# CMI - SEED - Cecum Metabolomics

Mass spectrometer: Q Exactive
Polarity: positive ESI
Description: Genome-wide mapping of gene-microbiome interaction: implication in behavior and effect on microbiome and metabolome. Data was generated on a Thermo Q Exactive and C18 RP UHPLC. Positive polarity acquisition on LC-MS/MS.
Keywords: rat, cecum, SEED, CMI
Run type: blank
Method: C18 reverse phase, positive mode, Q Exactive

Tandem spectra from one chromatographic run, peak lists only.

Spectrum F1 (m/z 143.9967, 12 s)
84.9597 100
97.0074 10
102.9481 5
102.9701 18
120.0235 34
120.9808 5
121.9661 15
122.0192 39

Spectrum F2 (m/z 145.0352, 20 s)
84.9598 19
97.0078 6
121.9661 17
122.0191 100
128.0192 5

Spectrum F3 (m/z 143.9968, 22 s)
84.9598 100
97.0076 16
102.0129 4
102.9703 17
120.0236 41
120.9808 4
121.9664 10
122.0192 47

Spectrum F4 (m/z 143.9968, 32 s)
78.9976 4
84.9599 100
97.0077 12
102.0136 4
102.9704 17
120.0236 44
120.9813 7
121.9663 15
122.0193 45

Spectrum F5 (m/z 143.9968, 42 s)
84.9598 100
97.0076 13
102.0129 5
102.9702 15
120.0235 38
120.9809 6
121.9662 10
122.0192 42

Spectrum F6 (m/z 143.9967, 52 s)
84.9597 100
97.0075 13
102.9703 16
120.0235 49
120.9803 7
121.9661 14
122.0192 42

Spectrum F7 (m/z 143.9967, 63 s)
84.9597 100
97.0076 12
102.9702 17
120.0235 41
120.9805 5
121.9662 12
122.0191 41

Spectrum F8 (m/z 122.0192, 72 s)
62.9294 7
78.9972 3
80.0551 2
84.9598 25
97.0077 24
99.0032 3
100.0244 10
102.9698 2
104.0085 2
122.0192 100

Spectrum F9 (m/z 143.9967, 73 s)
84.9598 100
97.0075 13
102.0133 6
102.9702 15
120.0235 46
120.9812 6
121.9661 14
122.0192 47

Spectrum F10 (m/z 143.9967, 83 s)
84.9597 100
97.0076 14
102.9702 21
120.0235 44
120.9807 6
121.9660 14
122.0191 43

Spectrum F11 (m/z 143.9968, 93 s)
78.9973 5
84.9598 100
97.0077 16
102.9702 15
120.0235 48
120.9808 7
121.9658 12
122.0192 46

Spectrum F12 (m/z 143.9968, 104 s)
84.9598 100
97.0076 16
102.0129 4
102.9703 18
120.0236 52
120.9807 5
121.9660 15
122.0192 46

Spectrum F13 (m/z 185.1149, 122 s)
51.9259 5
61.0109 8
67.0127 6
84.9598 92
102.9700 12
119.8995 6
120.9649 9
143.9967 11
162.0071 7
175.0344 7
185.1152 100

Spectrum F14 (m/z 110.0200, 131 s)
77.9989 11
87.0041 100
96.0092 8

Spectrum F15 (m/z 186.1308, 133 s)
61.0108 44
75.0262 27
79.0211 50
88.0217 30
93.0366 58
95.0160 34
107.0522 12
120.9642 11
122.9643 39
145.1042 11
145.9804 14
163.1149 100
163.9877 11
186.1299 7

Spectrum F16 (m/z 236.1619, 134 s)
55.9847 6
224.9664 8
236.1616 100

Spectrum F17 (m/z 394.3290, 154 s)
134.1627 2
181.2166 3
191.0594 2
394.3288 100

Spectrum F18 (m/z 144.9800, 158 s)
62.9294 20
103.9555 14
121.9660 100
144.9821 4

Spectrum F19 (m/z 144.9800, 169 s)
62.9295 19
103.9555 13
121.9661 100
144.9822 5

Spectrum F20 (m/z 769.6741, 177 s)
91.9154 5
107.9427 5
164.8608 5
197.0115 8
198.9909 6
213.0063 25
214.0057 5
214.9854 54
229.0012 100
230.0013 9
232.9981 10
233.8937 5
247.0116 27
332.0523 5

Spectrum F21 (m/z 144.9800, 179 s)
62.9294 19
103.9555 12
121.9661 100
144.9822 5

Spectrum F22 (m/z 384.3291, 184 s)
70.0202 3
92.0525 19
150.8495 4
155.0134 4
213.8690 4
250.1646 4
384.3282 100

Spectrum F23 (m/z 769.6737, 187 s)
158.0152 5
197.0118 17
198.9899 7
213.0063 33
214.9857 50
229.0014 100
230.0011 7
230.9803 6
232.9960 9
247.0117 17
248.9922 7
266.1464 5

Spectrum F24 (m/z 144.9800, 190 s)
62.9294 19
103.9555 14
121.9661 100
144.9822 4

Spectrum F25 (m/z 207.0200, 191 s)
115.9640 100
116.9716 7
133.9746 29
165.9911 10
184.0007 12

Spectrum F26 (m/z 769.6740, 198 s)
197.0111 14
198.9902 11
213.0057 23
214.9858 37
229.0013 100
230.0014 5
230.9809 7
232.9968 15
238.9284 4
247.0117 20

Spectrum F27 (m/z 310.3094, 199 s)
142.9548 16
149.9940 4
152.1714 4
160.9661 18
244.9818 5
245.9849 7
246.9764 57
263.9948 5
264.9876 28
310.3080 100

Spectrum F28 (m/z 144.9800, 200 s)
62.9294 16
103.9555 12
121.9661 100
144.9821 5

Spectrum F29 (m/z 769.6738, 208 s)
197.0122 13
198.9912 10
213.0067 27
214.9857 54
229.0013 100
230.9810 10
232.9973 16
247.0114 22
248.9920 4

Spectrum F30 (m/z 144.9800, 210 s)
62.9295 16
103.9555 11
121.9661 100
144.9827 5

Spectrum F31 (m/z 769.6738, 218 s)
197.0120 14
198.9906 6
213.0064 19
214.9857 47
229.0013 100
230.9805 7
232.9962 19
247.0127 18
248.9904 6
266.2229 5
653.1545 4

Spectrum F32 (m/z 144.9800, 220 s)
62.9295 19
103.9554 14
121.9661 100
144.9822 4

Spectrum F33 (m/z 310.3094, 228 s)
84.9748 2
140.9584 3
142.9550 10
160.9654 12
184.0281 3
244.9799 3
245.9825 5
246.9771 35
264.9872 12
310.3084 100

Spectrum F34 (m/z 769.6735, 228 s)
197.0113 6
198.9902 5
213.0063 26
214.9857 56
229.0014 100
230.0011 5
230.9801 14
232.9969 12
247.0121 19
248.9914 5
435.2769 4

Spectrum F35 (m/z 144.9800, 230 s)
62.9294 20
103.9555 14
121.9660 100
144.9819 4

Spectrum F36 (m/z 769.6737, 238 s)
197.0116 20
198.9907 11
213.0064 28
214.9856 55
229.0015 100
230.0020 4
230.9813 17
232.9957 15
247.0117 22
248.9908 5

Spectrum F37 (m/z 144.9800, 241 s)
62.9295 19
103.9556 15
121.9661 100
144.9821 6

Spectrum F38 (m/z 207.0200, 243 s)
115.9640 100
133.9745 26
165.9910 7
184.0015 11

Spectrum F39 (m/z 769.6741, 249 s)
197.0114 12
198.9908 10
213.0064 25
214.9853 40
229.0014 100
230.0013 9
230.9808 9
232.9965 13
247.0132 17
248.9906 5

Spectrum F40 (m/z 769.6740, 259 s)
197.0112 11
198.9907 11
213.0064 23
214.9857 45
229.0014 100
230.0011 9
230.9807 11
232.9967 13
247.0114 18
248.9917 8

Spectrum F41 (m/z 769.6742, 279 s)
197.0116 15
198.9906 11
213.0070 27
214.9856 44
229.0012 100
230.0015 4
230.9812 10
232.9968 13
247.0110 17

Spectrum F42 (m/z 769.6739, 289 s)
197.0112 12
198.9910 10
213.0070 26
214.9856 49
229.0013 100
230.0021 4
230.9816 8
232.9962 16
247.0111 19
248.9909 8

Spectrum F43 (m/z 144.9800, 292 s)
62.9293 20
103.9555 13
121.9661 100

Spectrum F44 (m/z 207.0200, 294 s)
115.9640 100
133.9744 29
165.9913 7
184.0014 13

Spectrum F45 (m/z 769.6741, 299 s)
197.0115 14
198.9904 9
213.0069 26
214.9857 44
229.0014 100
230.0021 5
230.9807 13
232.9972 14
247.0125 14
248.9909 4

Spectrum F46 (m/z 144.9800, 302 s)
62.9295 22
103.9554 12
121.9661 100
144.9817 5

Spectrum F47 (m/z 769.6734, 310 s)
197.0110 7
198.9902 13
213.0073 22
214.9858 47
229.0014 100
230.0014 7
230.9816 14
232.9967 13
247.0117 17
248.9908 6

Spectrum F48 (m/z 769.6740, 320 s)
197.0117 13
198.9909 14
213.0063 24
214.9859 40
229.0014 100
229.0234 4
230.0020 5
230.9809 9
232.9962 20
247.0115 16
769.6724 4

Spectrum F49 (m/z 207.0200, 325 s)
115.9640 100
133.9745 32
156.9912 6
165.9911 6
184.0013 11

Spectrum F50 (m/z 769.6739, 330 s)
197.0113 12
198.9907 9
213.0070 27
214.9853 52
229.0015 100
230.0016 5
230.9803 14
232.9962 15
247.0116 17
248.9914 5

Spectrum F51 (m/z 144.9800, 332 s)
62.9294 17
103.9556 12
121.9661 100
144.9822 6

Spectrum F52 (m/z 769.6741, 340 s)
197.0112 16
198.9906 13
213.0071 25
214.9858 42
229.0014 100
230.0021 5
230.9803 12
232.9974 16
247.0129 21
248.9903 8

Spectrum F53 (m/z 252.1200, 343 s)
150.0664 17
150.1026 40
192.0761 14
193.0721 35
196.0603 94
197.0642 8
224.0919 100
242.1960 8

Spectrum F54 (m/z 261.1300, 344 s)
93.0698 5
118.0103 4
136.0871 4
176.0820 6
202.0985 23
203.0934 10
261.1318 100

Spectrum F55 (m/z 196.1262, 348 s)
72.9374 22
90.9477 6
113.9637 100
131.9743 47
154.0974 4
154.9903 5

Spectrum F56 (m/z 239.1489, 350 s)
59.0608 46
89.0600 100
90.9770 62
125.0822 51
146.1695 46
180.0888 91
180.1128 82
196.0009 54

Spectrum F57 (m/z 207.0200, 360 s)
113.9637 6
115.9641 100
116.9718 5
133.9746 26
165.9910 7
184.0015 10

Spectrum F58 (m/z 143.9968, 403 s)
62.9295 8
78.9971 7
84.9598 100
97.0076 22
102.0130 5
102.9702 18
103.9555 6
120.0235 73
120.9809 6
121.9661 48
122.0191 91

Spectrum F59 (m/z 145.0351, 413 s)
62.9294 6
84.9598 17
97.0077 8
103.9556 4
121.9661 30
122.0191 100

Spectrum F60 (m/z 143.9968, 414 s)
84.9598 100
97.0076 14
102.9481 5
102.9702 17
120.0235 48
120.9809 6
121.9661 17
122.0191 50
